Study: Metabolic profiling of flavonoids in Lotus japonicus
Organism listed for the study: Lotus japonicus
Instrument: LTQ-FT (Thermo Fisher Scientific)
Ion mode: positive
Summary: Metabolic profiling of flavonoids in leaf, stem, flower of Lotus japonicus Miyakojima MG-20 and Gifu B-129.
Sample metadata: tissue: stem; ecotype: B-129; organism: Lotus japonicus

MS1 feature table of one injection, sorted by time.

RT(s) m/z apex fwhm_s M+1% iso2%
3207 843.878 7.3e3 21 - -
3210 551.351 3.1e4 105 - -
3210 855.002 5.3e3 47 97 -
3210 609.256 4.4e3 23 - -
3212 235.180 1.5e4 24 - -
3212 1224.629 9.2e3 46 - -
3212 406.496 6.9e3 134 - -
3212 1030.391 6.1e3 88 95 -
3212 819.964 4.7e3 23 - -
3212 420.682 3.7e3 48 - -
3216 421.188 3.7e3 78 - -
3219 270.308 4.2e3 53 - -
3224 672.133 5.0e3 37 - -
3227 309.998 1.5e4 53 - -
3227 1118.677 1.0e4 197 - -
3227 1101.535 5.1e3 46 - -
3227 1361.195 4.3e3 17 - -
3227 270.309 3.9e3 20 - -
3227 551.837 2.7e3 20 - -
3233 680.631 4.8e3 19 - -
3233 410.490 4.5e3 19 - -
3233 764.208 4.3e3 21 - -
3237 235.180 1.6e4 29 - -
3237 819.957 7.1e3 20 - -
3237 810.878 6.2e3 98 - -
3237 1030.891 6.0e3 29 - -
3241 1361.695 3.8e3 64 - -
3241 559.354 3.6e3 49 - -
3241 609.308 3.0e3 24 - -
3243 821.403 6.4e3 40 - -
3243 813.971 4.1e3 122 - -
3247 820.956 7.0e3 91 - -
3247 842.349 5.9e3 33 - -
3247 551.857 5.8e3 55 - -
3247 1104.662 5.7e3 57 - -
3250 309.998 1.7e4 33 - -
3250 305.144 9.8e3 42 - -
3250 540.612 8.5e3 81 - -
3250 407.996 6.1e3 36 - -
3250 861.983 5.5e3 74 - -
3253 1126.686 9.4e3 78 - -
3253 812.921 5.8e3 33 - -
3253 607.265 5.1e3 50 - -
3253 271.665 3.7e3 39 - -
3257 812.421 1.5e4 24 - -
3257 1101.629 1.0e4 13 - -
3257 818.998 9.8e3 24 - -
3257 1088.682 7.4e3 65 - -
3257 409.993 4.0e3 83 - -
3257 405.960 3.8e3 36 - -
3260 367.234 7.2e3 169 - -
3260 559.864 4.9e3 72 - -
3260 272.331 4.2e3 36 - -
3260 811.453 2.7e3 39 - -
3263 203.095 5.6e3 99 - -
3271 540.946 6.3e3 22 - -
3271 859.985 5.2e3 28 - -
3273 1218.557 5.7e3 62 - -
3276 308.001 1.9e4 72 - -
3276 235.180 1.6e4 41 - -
3276 561.839 1.2e4 216 - -
3276 1124.638 9.4e3 205 - -
3276 609.258 6.4e3 134 - -
3280 376.038 1.4e4 34 - -
3280 814.949 4.9e3 25 - -
3282 842.350 5.1e3 11 - -
3285 561.831 5.4e3 22 - -
3287 1101.526 7.3e3 32 - -
3287 367.564 5.7e3 110 - -
3287 551.845 5.0e3 233 - -
3291 405.712 6.5e3 42 - -
3291 810.377 6.2e3 35 - -
3295 1217.550 7.2e3 58 - -
3295 272.327 4.9e3 59 - -
3295 1101.857 3.3e3 28 - -
3299 270.304 4.6e3 114 - -
3302 811.898 5.6e3 59 - -
3305 674.130 8.4e3 69 - -
3311 680.381 2.8e3 24 - -
3315 1030.391 1.1e4 40 - -
3315 609.259 4.3e3 24 - -
3319 561.832 5.4e3 27 - -
3319 842.852 4.7e3 45 - -
3319 420.934 4.1e3 82 - -
3322 235.180 2.1e4 82 - -
3322 1362.761 1.7e4 26 - -
3322 559.353 3.7e3 67 - -
3325 1163.660 3.9e3 55 - -
3329 551.857 5.4e3 50 - -
3329 1101.857 5.0e3 60 - -
3332 819.963 6.7e3 56 - -
3332 1361.190 4.0e3 62 - -
3335 811.894 6.0e3 65 - -
3335 562.346 4.6e3 46 - -
3338 378.035 9.8e3 33 - -
3338 854.987 5.8e3 87 - -
3338 311.994 5.8e3 26 - -
3338 421.187 4.3e3 40 - -
3338 816.946 4.0e3 56 - -
3340 814.948 5.1e3 47 - -
